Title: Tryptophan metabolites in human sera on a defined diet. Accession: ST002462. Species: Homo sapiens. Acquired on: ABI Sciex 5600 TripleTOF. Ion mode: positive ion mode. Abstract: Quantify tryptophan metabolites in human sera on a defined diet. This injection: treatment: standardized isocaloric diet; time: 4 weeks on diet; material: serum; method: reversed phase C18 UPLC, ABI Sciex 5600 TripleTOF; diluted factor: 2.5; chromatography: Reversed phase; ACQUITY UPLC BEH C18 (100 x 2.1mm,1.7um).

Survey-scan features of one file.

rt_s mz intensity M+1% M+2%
32 352.352 1.6e3 - -
35 225.281 8.5e2 14 -
35 353.358 8.4e2 - -
39 110.018 2.0e3 - -
42 130.097 2.0e3 - -
42 147.126 1.7e3 - -
42 84.086 8.0e2 - -
42 116.080 6.7e2 - -
44 175.136 3.7e3 - -
44 170.108 1.1e3 - -
46 104.115 1.9e3 - -
53 90.983 1.1e4 - -
53 499.963 8.9e3 - -
53 431.970 3.2e3 42 -
53 327.088 2.1e3 - -
53 363.971 1.7e3 35 -
53 355.098 8.3e2 - -
53 463.081 7.5e2 13 -
53 310.947 6.9e2 - -
55 226.975 6.8e4 - -
55 158.979 3.0e4 - -
58 203.073 7.5e4 9 -
58 162.128 1.0e4 - -
58 280.122 9.3e3 - -
58 140.081 7.0e3 - -
58 130.061 5.3e3 - -
58 114.075 2.4e3 - -
58 241.055 2.0e3 - -
58 298.087 8.3e2 - -
60 116.080 7.1e3 10 -
60 61.043 6.7e3 - -
60 258.138 3.3e3 - -
60 245.100 3.3e3 - -
60 70.070 2.3e3 - -
60 126.033 1.1e3 - -
60 309.163 1.0e3 - -
62 118.096 1.2e4 10 -
62 72.085 1.1e4 - -
62 276.149 3.6e3 - -
62 166.099 2.5e3 - -
62 370.115 9.4e2 - -
65 229.178 4.9e3 15 -
65 294.035 3.0e3 - -
65 325.149 1.6e3 - -
65 187.076 1.6e3 - -
65 234.006 1.6e3 - -
65 241.180 1.4e3 - -
65 249.134 1.2e3 - -
65 163.076 1.1e3 - -
65 97.035 9.8e2 - -
67 54.012 3.7e3 - -
67 60.048 6.8e2 - -
69 130.098 7.9e3 - -
69 84.087 2.1e3 - -
69 56.053 7.1e2 - -
71 79.027 4.0e4 - -
71 61.014 1.2e3 - -
74 182.100 1.5e4 - -
74 137.058 3.3e3 - -
74 166.074 2.8e3 - -
76 132.114 8.9e3 - -
76 86.103 8.2e3 - -
83 130.061 1.2e3 13 -
97 276.176 1.8e3 - -
97 294.187 1.7e3 - -
104 86.066 1.5e3 - -
108 153.080 1.2e3 13 -
108 129.080 7.8e2 11 -
115 371.144 9.1e2 32 19
115 225.281 7.4e2 - -
122 209.113 1.5e3 - -
134 120.091 2.2e4 - -
134 166.102 1.8e4 - -
134 167.105 4.1e3 10 -
134 121.093 4.1e3 7 -
134 103.062 2.1e3 - -
134 149.073 1.9e3 10 -
134 131.061 1.3e3 16 -
134 107.058 6.7e2 - -
161 328.175 1.5e3 - -
163 100.083 1.3e3 - -
163 169.112 8.5e2 - -
163 352.351 7.9e2 - -
170 69.074 6.5e2 - -
177 158.976 2.0e3 - -
177 112.965 1.3e3 - -
177 117.945 8.1e2 - -
177 89.946 7.7e2 - -
184 188.088 1.2e5 23 -
184 205.117 7.1e4 11 -
184 146.073 7.7e3 - -
184 159.106 4.8e3 - -
184 144.093 3.5e3 - -
184 132.092 2.5e3 11 -
184 170.076 1.7e3 17 -
184 130.076 1.4e3 - -
184 227.102 8.8e2 - -
184 117.067 8.5e2 - -
186 96.968 2.2e3 - -
186 217.127 1.8e3 - -
